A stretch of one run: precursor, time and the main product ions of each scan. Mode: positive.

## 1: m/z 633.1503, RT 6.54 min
223.041[30]
224.045[27]
225.023[41]
283.037[28]
284.993[35]
286.994[33]
299.049[49]
301.047[34]
355.061[63]
356.060[52]
357.058[104]
361.014[36]
373.091[26]
633.150[999]

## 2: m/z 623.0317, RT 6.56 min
289.929[75]
331.943[138]
351.950[104]
393.962[258]
413.970[147]
415.966[151]
455.982[202]
457.979[69]
475.990[249]
477.985[362]
540.004[999]
541.006[77]
558.015[315]
623.032[844]

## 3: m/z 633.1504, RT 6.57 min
223.043[35]
224.045[22]
225.027[35]
284.996[33]
285.997[21]
286.994[29]
299.050[33]
301.045[44]
355.062[60]
356.059[52]
357.057[104]
361.017[27]
373.090[23]
633.150[999]

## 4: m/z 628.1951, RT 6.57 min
223.044[545]
224.046[122]
225.024[274]
266.983[158]
281.035[153]
284.996[478]
285.995[121]
299.048[445]
300.049[166]
355.059[999]
356.061[424]
357.057[215]
359.019[267]
371.091[184]

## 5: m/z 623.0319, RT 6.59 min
289.929[86]
331.943[125]
351.950[98]
355.060[64]
393.963[232]
413.970[141]
415.965[131]
455.982[178]
475.988[245]
477.985[404]
540.004[999]
541.007[97]
558.015[315]
623.032[879]

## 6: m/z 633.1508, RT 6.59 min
223.045[64]
224.044[34]
225.042[43]
284.998[32]
286.994[40]
299.051[32]
300.049[31]
301.045[32]
355.060[84]
356.063[61]
357.057[124]
358.057[40]
361.017[31]
633.150[999]

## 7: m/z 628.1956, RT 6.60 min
223.045[561]
224.045[127]
225.024[262]
266.984[165]
281.037[160]
284.996[403]
285.995[142]
299.048[540]
300.052[124]
355.060[999]
356.060[435]
357.058[239]
359.020[233]
371.092[191]

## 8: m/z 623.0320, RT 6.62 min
289.930[75]
331.943[121]
351.949[95]
393.963[238]
413.970[134]
415.965[147]
455.982[187]
457.977[60]
475.989[216]
477.985[380]
540.003[999]
541.005[91]
558.015[340]
623.032[908]

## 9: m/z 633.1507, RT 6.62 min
115.058[42]
223.046[81]
225.042[66]
266.986[42]
284.995[40]
286.994[58]
299.050[77]
301.051[49]
355.061[62]
356.063[76]
357.058[131]
358.060[38]
360.019[37]
633.149[999]

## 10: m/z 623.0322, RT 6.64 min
289.930[71]
331.943[125]
351.950[98]
393.962[233]
413.970[153]
415.967[136]
455.981[181]
457.979[65]
475.990[231]
477.985[358]
540.004[999]
541.007[111]
558.015[324]
623.031[869]

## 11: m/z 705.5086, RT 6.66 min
95.051[79]
115.056[102]
137.040[81]
154.985[81]
299.244[999]
300.248[157]
313.262[309]
327.278[699]
328.283[103]
523.469[668]
524.474[139]
537.484[285]
687.502[156]
703.559[184]

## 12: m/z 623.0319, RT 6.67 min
289.930[73]
331.942[125]
351.951[84]
393.963[240]
413.970[134]
415.965[129]
455.982[210]
457.977[60]
475.990[207]
477.985[366]
540.003[999]
541.005[79]
558.016[325]
623.032[839]

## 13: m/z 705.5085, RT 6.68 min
115.056[79]
123.087[59]
154.986[68]
299.245[999]
300.249[158]
313.261[282]
327.278[614]
328.282[109]
377.311[61]
523.469[639]
524.474[127]
537.489[201]
687.496[164]
703.562[130]

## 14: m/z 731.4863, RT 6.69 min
184.052[59]
194.981[999]
207.978[164]
299.244[173]
313.263[171]
401.200[86]
415.211[56]
419.210[275]
420.213[58]
433.227[201]
434.231[53]
537.487[159]
551.499[484]
731.485[489]

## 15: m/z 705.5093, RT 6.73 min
115.055[82]
154.985[115]
299.246[999]
300.249[195]
313.260[237]
327.278[654]
328.280[117]
523.468[667]
524.474[108]
537.487[250]
538.489[90]
687.497[146]
688.503[79]
703.563[182]

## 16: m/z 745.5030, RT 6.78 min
176.969[105]
194.982[281]
299.246[346]
327.279[368]
401.199[208]
419.210[761]
420.211[154]
429.232[164]
447.242[834]
448.247[229]
572.500[148]
577.516[179]
603.535[145]
745.500[999]

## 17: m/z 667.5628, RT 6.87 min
70.027[114]
115.055[999]
116.039[230]
237.204[138]
283.249[295]
311.282[291]
333.279[180]
351.290[647]
352.277[366]
353.278[134]
359.018[231]
369.301[609]
387.310[112]
667.560[348]

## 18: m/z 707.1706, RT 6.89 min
299.049[73]
299.245[425]
300.249[70]
313.262[126]
327.278[247]
328.281[59]
355.060[115]
356.062[75]
357.056[143]
523.468[216]
524.474[94]
537.484[195]
687.495[59]
707.170[999]

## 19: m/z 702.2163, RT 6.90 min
223.045[429]
225.025[160]
281.037[153]
284.996[334]
299.049[465]
299.246[280]
327.278[190]
341.008[140]
355.060[999]
356.061[375]
357.060[178]
359.020[397]
371.091[196]
429.082[194]

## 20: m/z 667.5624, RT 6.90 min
115.056[999]
116.040[148]
239.077[147]
283.248[268]
311.282[297]
333.277[148]
341.007[172]
351.291[437]
352.277[402]
359.019[404]
360.019[149]
369.302[390]
370.305[183]
667.564[392]

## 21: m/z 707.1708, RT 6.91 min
223.047[66]
299.051[81]
299.245[325]
300.248[80]
313.262[125]
327.277[183]
355.060[107]
356.062[81]
357.058[131]
523.471[134]
524.473[56]
537.485[207]
687.497[60]
707.170[999]

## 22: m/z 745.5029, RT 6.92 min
176.969[84]
194.981[293]
299.245[418]
327.277[352]
401.199[170]
419.211[840]
420.214[199]
429.232[186]
447.243[894]
448.247[214]
572.499[130]
577.519[174]
603.534[173]
745.500[999]

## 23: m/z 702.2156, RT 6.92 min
223.045[468]
225.025[183]
281.037[172]
284.995[344]
299.048[463]
299.245[289]
327.277[242]
355.060[999]
356.061[338]
357.060[200]
359.019[430]
360.020[146]
371.092[220]
429.083[246]

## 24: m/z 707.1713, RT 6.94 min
223.045[88]
299.048[87]
299.245[482]
300.249[81]
301.046[85]
313.262[204]
327.278[312]
355.059[121]
357.058[154]
361.019[85]
523.470[203]
537.484[257]
538.488[92]
707.170[999]

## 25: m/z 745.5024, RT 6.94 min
176.969[118]
194.981[279]
299.245[363]
327.278[330]
401.199[170]
419.210[852]
420.212[178]
429.232[182]
447.243[900]
448.245[226]
572.501[136]
577.517[205]
603.533[194]
745.502[999]

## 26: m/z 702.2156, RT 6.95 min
223.046[301]
225.026[147]
281.037[147]
284.996[280]
299.049[331]
299.245[357]
327.279[340]
341.007[147]
355.060[999]
356.060[328]
357.058[216]
359.017[397]
360.019[139]
429.083[191]

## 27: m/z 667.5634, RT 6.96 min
115.055[999]
116.040[152]
133.069[171]
237.204[121]
283.248[270]
311.282[273]
333.280[153]
351.290[632]
352.280[296]
359.017[97]
369.303[483]
370.304[140]
387.316[133]
667.563[448]

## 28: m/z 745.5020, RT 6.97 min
194.981[340]
299.245[365]
327.279[394]
328.285[131]
401.199[234]
419.211[866]
420.215[186]
429.231[205]
447.243[954]
448.245[203]
572.500[117]
577.520[190]
603.534[215]
745.500[999]

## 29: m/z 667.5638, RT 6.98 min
115.056[999]
116.040[119]
159.052[95]
237.204[131]
283.248[267]
311.285[162]
333.279[126]
351.291[521]
352.276[292]
353.282[114]
369.302[455]
370.302[136]
496.273[101]
667.565[453]

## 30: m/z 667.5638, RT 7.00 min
115.056[999]
116.040[239]
133.069[104]
159.052[98]
283.248[241]
311.282[325]
333.280[222]
351.291[792]
352.280[476]
353.288[89]
369.302[575]
370.302[125]
496.266[111]
667.562[563]

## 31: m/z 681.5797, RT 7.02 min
70.027[75]
115.055[999]
116.039[179]
116.059[63]
133.069[72]
159.051[100]
237.203[48]
333.279[145]
351.290[467]
352.278[324]
353.281[71]
369.302[352]
370.306[116]
681.578[455]

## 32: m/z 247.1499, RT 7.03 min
83.024[38]
98.025[42]
107.028[87]
120.050[128]
124.057[999]
125.061[58]
134.038[22]
148.060[294]
149.059[28]
165.090[118]
189.089[33]

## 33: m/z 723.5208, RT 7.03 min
154.983[56]
299.245[999]
300.249[236]
326.293[111]
327.278[958]
328.281[254]
523.468[51]
537.484[85]
550.517[245]
551.509[107]
685.441[128]
686.440[51]
687.497[73]
688.500[51]

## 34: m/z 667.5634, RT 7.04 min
115.056[999]
116.040[163]
159.052[109]
237.202[111]
283.250[204]
311.284[343]
333.282[133]
351.290[575]
352.276[295]
353.281[93]
369.301[401]
496.264[138]
552.329[157]
667.564[383]

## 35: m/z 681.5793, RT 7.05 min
70.026[61]
115.055[999]
116.040[118]
116.058[48]
133.069[74]
159.051[85]
237.204[65]
333.280[135]
351.291[550]
352.277[321]
353.279[73]
369.302[446]
370.304[107]
681.579[461]

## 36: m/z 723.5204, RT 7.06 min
154.986[42]
299.245[972]
300.248[225]
326.297[116]
327.278[999]
328.280[239]
523.466[61]
537.487[80]
550.518[264]
551.512[97]
685.437[185]
686.443[79]
687.497[97]
688.502[48]

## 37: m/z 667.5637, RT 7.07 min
115.056[999]
116.039[195]
237.205[84]
283.250[236]
311.284[268]
333.279[109]
351.290[539]
352.279[399]
353.277[107]
369.303[412]
370.307[127]
496.266[128]
552.330[104]
667.560[362]

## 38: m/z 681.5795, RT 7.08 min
70.026[82]
115.055[999]
116.040[207]
116.058[78]
133.069[107]
159.051[82]
237.202[78]
333.279[131]
351.290[542]
352.280[343]
353.277[97]
369.302[411]
370.305[128]
681.580[554]

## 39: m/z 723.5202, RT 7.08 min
109.070[39]
299.245[999]
300.249[197]
326.295[102]
327.278[999]
328.280[186]
523.472[51]
537.490[56]
550.518[259]
551.510[122]
685.436[225]
686.441[72]
687.502[101]
688.506[41]

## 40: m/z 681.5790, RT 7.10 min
70.027[65]
115.055[999]
116.040[165]
116.059[86]
133.068[82]
159.052[64]
237.204[62]
333.280[128]
351.291[572]
352.278[301]
353.282[74]
369.301[423]
370.305[139]
681.580[458]

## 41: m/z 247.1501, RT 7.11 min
83.024[37]
98.026[25]
103.022[23]
107.028[66]
120.051[136]
124.057[999]
125.060[57]
148.061[285]
154.049[54]
165.087[99]

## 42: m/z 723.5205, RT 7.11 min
154.984[54]
299.245[999]
300.248[159]
313.260[40]
326.295[112]
327.279[963]
328.282[256]
523.472[53]
537.486[64]
550.516[283]
551.513[111]
685.438[304]
686.440[65]
687.495[88]

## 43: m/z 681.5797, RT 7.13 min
70.027[77]
115.056[999]
116.040[178]
116.057[69]
133.068[126]
159.051[107]
237.203[72]
333.280[147]
351.291[581]
352.278[321]
353.280[87]
369.303[446]
370.305[155]
681.578[538]

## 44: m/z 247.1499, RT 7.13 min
70.026[22]
83.023[36]
107.028[109]
120.050[73]
124.057[999]
125.059[67]
148.061[341]
149.060[20]
153.043[22]
154.047[96]
165.089[104]
189.091[45]
206.118[22]

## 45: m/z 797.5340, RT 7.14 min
184.051[73]
194.982[999]
195.984[40]
198.952[29]
265.240[30]
515.276[32]
533.278[30]
603.534[120]
604.535[66]
625.512[66]
626.528[36]
739.451[23]
794.499[24]
797.536[120]

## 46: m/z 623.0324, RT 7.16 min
289.931[75]
331.943[148]
351.950[73]
393.963[230]
413.970[143]
415.967[127]
455.982[187]
457.980[73]
475.990[240]
477.985[376]
540.004[999]
541.005[97]
558.014[320]
623.032[812]

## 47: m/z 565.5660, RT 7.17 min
281.279[149]
282.266[999]
283.268[285]
284.278[59]
299.292[213]
300.297[47]
309.314[163]
310.298[878]
311.301[284]
312.308[33]
327.326[197]
328.327[41]
563.369[27]
565.566[46]

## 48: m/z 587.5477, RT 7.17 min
437.182[29]
475.987[21]
558.016[106]
559.018[32]
579.918[15]
585.452[16]
587.547[999]

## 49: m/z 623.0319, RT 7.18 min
289.929[80]
331.943[119]
351.951[86]
393.964[227]
413.969[141]
415.966[168]
455.983[204]
457.979[76]
475.990[240]
477.985[394]
540.004[999]
541.005[99]
558.015[322]
623.032[867]

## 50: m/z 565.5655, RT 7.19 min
281.281[173]
282.265[999]
283.268[214]
284.276[42]
299.291[182]
300.296[57]
309.315[188]
310.297[884]
311.300[146]
312.305[42]
327.326[186]
328.329[42]
565.564[41]

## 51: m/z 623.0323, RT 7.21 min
289.930[82]
331.943[135]
351.951[108]
353.945[62]
393.962[242]
413.970[143]
415.966[166]
455.983[223]
475.989[251]
477.985[387]
540.004[999]
541.009[103]
558.015[340]
623.033[815]

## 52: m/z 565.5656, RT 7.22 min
281.281[138]
282.266[999]
283.269[218]
284.280[28]
299.292[211]
300.296[42]
309.313[158]
310.298[872]
311.302[262]
312.310[51]
327.326[207]
328.327[31]
565.563[56]

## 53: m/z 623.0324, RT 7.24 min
289.929[64]
331.943[121]
351.950[90]
393.963[222]
413.969[149]
415.966[144]
455.982[218]
457.979[66]
475.989[245]
477.985[357]
540.004[999]
541.005[100]
558.015[273]
623.031[872]

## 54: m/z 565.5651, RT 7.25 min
281.281[169]
282.265[999]
283.268[246]
284.278[53]
299.292[245]
300.295[46]
309.313[177]
310.298[984]
311.300[232]
327.325[201]
328.327[32]
565.560[67]

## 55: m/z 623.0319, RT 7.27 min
289.929[76]
331.944[137]
351.950[88]
393.963[268]
413.970[139]
415.965[125]
455.983[191]
457.979[49]
475.988[218]
477.985[349]
540.004[999]
541.006[99]
558.015[335]
623.032[866]

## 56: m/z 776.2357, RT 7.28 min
194.981[158]
223.044[347]
281.038[164]
284.995[208]
299.049[478]
355.060[999]
356.061[369]
357.059[220]
359.020[401]
360.020[176]
371.093[372]
429.083[233]
603.533[385]
604.537[143]

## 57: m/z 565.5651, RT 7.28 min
281.281[154]
282.265[999]
283.270[204]
284.281[40]
299.292[235]
300.297[47]
309.314[165]
310.299[851]
311.301[229]
312.308[27]
327.326[178]
328.325[63]
565.565[40]

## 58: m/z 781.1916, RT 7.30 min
184.051[491]
223.045[92]
299.048[105]
300.049[89]
301.045[81]
355.058[221]
356.060[168]
357.058[254]
358.058[68]
359.019[94]
360.016[98]
361.017[121]
373.087[74]
781.191[999]

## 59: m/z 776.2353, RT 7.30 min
194.981[236]
223.045[354]
281.038[161]
284.996[186]
299.048[458]
300.048[162]
355.061[999]
356.061[352]
357.060[280]
359.019[390]
360.017[157]
371.093[278]
603.536[520]
604.538[171]

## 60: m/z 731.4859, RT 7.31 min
176.969[48]
194.981[999]
195.983[55]
207.979[48]
299.245[63]
313.262[57]
401.203[46]
419.209[141]
433.227[131]
537.484[203]
538.490[66]
551.505[59]
687.442[123]
731.483[277]

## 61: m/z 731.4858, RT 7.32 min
176.969[47]
194.981[999]
195.985[40]
299.246[91]
313.260[82]
419.209[134]
433.228[141]
434.231[41]
537.484[210]
538.490[77]
551.501[50]
559.475[47]
687.444[124]
731.483[308]

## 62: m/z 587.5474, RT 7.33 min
95.051[20]
437.183[40]
455.967[16]
558.013[112]
585.447[22]
585.486[21]
586.045[58]
587.548[999]

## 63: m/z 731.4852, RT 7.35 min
176.971[35]
194.982[999]
299.246[75]
313.263[45]
415.214[37]
419.210[93]
433.228[106]
434.223[40]
537.488[159]
538.489[61]
551.502[38]
686.437[50]
687.440[99]
731.489[232]

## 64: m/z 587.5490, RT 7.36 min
190.879[19]
437.188[22]
455.976[19]
475.985[21]
558.016[163]
584.273[20]
586.049[31]
587.547[999]

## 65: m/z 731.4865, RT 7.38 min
176.970[43]
194.982[999]
195.984[60]
299.244[115]
313.265[78]
415.215[47]
419.209[110]
433.227[163]
537.487[165]
538.489[56]
551.505[46]
686.440[42]
687.446[108]
731.486[266]

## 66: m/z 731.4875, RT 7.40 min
194.982[999]
195.986[44]
207.978[35]
299.247[63]
313.262[48]
415.217[43]
419.212[114]
433.227[108]
434.227[40]
537.486[178]
538.493[62]
551.503[54]
687.444[119]
731.483[300]

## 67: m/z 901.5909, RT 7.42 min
194.982[140]
299.248[34]
419.207[35]
423.181[40]
537.491[36]
645.352[96]
647.354[35]
659.362[37]
731.479[113]
732.488[59]
739.452[33]
767.488[45]
901.590[999]

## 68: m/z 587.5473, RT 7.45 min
123.018[20]
475.985[25]
558.018[129]
585.503[16]
586.043[58]
587.546[999]

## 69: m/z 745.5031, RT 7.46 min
194.981[524]
299.245[303]
327.277[368]
401.198[199]
419.211[827]
420.215[175]
429.230[248]
447.243[870]
448.244[201]
572.502[221]
577.516[187]
603.529[175]
709.377[136]
745.500[999]

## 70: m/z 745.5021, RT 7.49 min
194.981[518]
299.246[327]
300.250[123]
327.277[349]
401.197[140]
419.210[880]
429.230[195]
447.242[881]
448.249[126]
572.500[149]
577.520[142]
603.530[155]
709.383[196]
745.503[999]

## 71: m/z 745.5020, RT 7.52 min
176.968[161]
194.982[410]
299.245[400]
327.279[415]
401.196[232]
419.211[893]
420.213[197]
429.230[212]
447.242[783]
448.248[155]
572.498[193]
577.518[222]
709.384[438]
745.503[999]

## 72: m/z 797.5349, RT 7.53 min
184.052[35]
194.981[999]
195.984[38]
198.951[31]
226.933[21]
603.535[213]
604.540[86]
625.516[64]
626.512[39]
643.532[41]
739.446[38]
794.495[30]
795.503[28]
797.531[167]

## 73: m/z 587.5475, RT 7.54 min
475.993[16]
558.018[71]
585.434[19]
587.548[999]

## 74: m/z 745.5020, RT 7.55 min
194.981[517]
299.246[350]
327.277[301]
401.199[178]
419.212[792]
420.216[152]
429.231[174]
447.243[817]
448.247[183]
572.500[223]
577.517[232]
603.532[143]
709.384[507]
745.501[999]

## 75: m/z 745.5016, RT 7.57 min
194.981[526]
299.245[341]
327.278[396]
401.201[213]
419.210[972]
420.214[181]
429.227[218]
447.243[999]
448.249[241]
572.498[155]
577.515[197]
603.531[159]
709.382[492]
745.502[942]

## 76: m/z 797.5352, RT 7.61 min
83.050[20]
184.053[21]
194.981[999]
195.985[26]
198.953[58]
603.533[135]
604.536[42]
605.537[21]
625.517[61]
626.513[23]
794.503[54]
795.398[21]
797.534[169]

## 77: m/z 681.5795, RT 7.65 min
70.027[67]
115.055[999]
116.040[131]
116.058[87]
133.069[102]
159.053[75]
333.280[189]
334.285[77]
351.292[513]
352.278[325]
353.278[68]
369.303[534]
370.303[142]
681.577[631]

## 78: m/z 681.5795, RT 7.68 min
70.028[48]
115.055[999]
116.041[143]
133.070[73]
159.051[61]
237.204[74]
333.280[141]
351.291[498]
352.278[319]
353.283[75]
369.302[524]
370.306[152]
387.315[62]
681.582[492]

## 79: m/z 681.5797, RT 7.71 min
70.027[69]
115.056[999]
116.039[155]
116.059[70]
133.069[76]
159.051[104]
333.278[137]
351.292[604]
352.277[303]
353.277[111]
369.302[448]
370.303[95]
387.313[71]
681.580[506]

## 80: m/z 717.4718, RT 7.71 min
176.968[65]
194.982[999]
195.986[44]
299.245[214]
327.279[55]
401.202[50]
402.198[44]
419.208[233]
420.211[62]
523.474[160]
524.472[57]
550.511[60]
577.526[53]
717.472[382]

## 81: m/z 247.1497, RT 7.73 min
83.025[47]
107.028[101]
120.049[30]
124.057[999]
125.059[33]
148.060[281]
154.049[23]
165.089[69]

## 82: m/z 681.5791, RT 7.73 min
70.026[108]
115.055[999]
116.039[170]
116.059[49]
133.067[69]
159.050[96]
333.281[148]
351.291[636]
352.279[335]
353.280[111]
369.301[613]
370.305[145]
387.314[80]
681.578[518]

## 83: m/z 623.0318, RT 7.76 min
289.928[59]
331.943[129]
351.950[96]
393.963[243]
413.970[159]
415.967[128]
455.983[203]
457.979[62]
475.988[226]
477.984[365]
540.003[999]
541.005[95]
558.015[295]
623.031[952]

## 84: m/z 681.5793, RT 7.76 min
115.056[999]
116.040[164]
116.059[89]
133.067[84]
159.050[116]
237.204[92]
333.280[173]
351.291[736]
352.278[372]
353.280[118]
369.302[527]
370.304[112]
387.314[65]
681.579[726]

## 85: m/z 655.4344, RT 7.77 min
115.055[60]
133.070[33]
283.248[70]
352.294[30]
443.285[43]
445.265[320]
446.269[80]
460.290[999]
461.292[393]
462.302[58]
501.316[42]
652.569[29]
653.288[31]
655.433[969]

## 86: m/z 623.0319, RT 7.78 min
289.929[82]
290.914[62]
331.943[121]
351.950[82]
393.963[235]
413.971[165]
415.966[143]
455.982[195]
475.989[243]
477.985[409]
540.004[999]
541.006[105]
558.015[349]
623.031[883]

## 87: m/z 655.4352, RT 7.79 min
115.056[63]
245.094[42]
417.236[65]
443.289[44]
445.269[240]
446.268[67]
460.292[938]
461.293[381]
462.296[53]
652.570[54]
653.279[35]
655.435[999]

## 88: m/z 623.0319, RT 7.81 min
287.934[63]
331.943[138]
351.950[103]
393.964[242]
413.971[138]
415.966[145]
455.981[197]
457.978[80]
475.991[275]
477.985[347]
540.005[999]
541.005[89]
558.016[304]
623.032[860]

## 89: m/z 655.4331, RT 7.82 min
70.026[77]
115.055[72]
297.271[43]
417.234[44]
418.236[43]
443.286[65]
445.267[369]
446.269[86]
460.290[999]
461.295[307]
462.301[44]
652.574[68]
653.280[60]
655.436[801]

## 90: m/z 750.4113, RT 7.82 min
198.952[51]
423.186[26]
577.510[27]
709.382[999]
710.386[439]
711.381[534]
712.385[199]
713.381[33]
747.509[33]

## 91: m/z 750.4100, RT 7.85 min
198.953[47]
423.185[29]
577.518[40]
693.349[22]
709.382[999]
710.386[487]
711.383[481]
712.383[221]
713.388[50]
747.502[22]

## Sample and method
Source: Staphylococcus sp.
Instrument: impact HD
Preparation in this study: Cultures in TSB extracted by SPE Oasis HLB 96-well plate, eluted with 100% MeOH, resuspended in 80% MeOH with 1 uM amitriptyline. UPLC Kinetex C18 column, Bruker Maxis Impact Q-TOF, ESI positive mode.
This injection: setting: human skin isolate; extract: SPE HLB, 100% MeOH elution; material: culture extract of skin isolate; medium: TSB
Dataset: Human Skin Microbiome Isolates
Tags: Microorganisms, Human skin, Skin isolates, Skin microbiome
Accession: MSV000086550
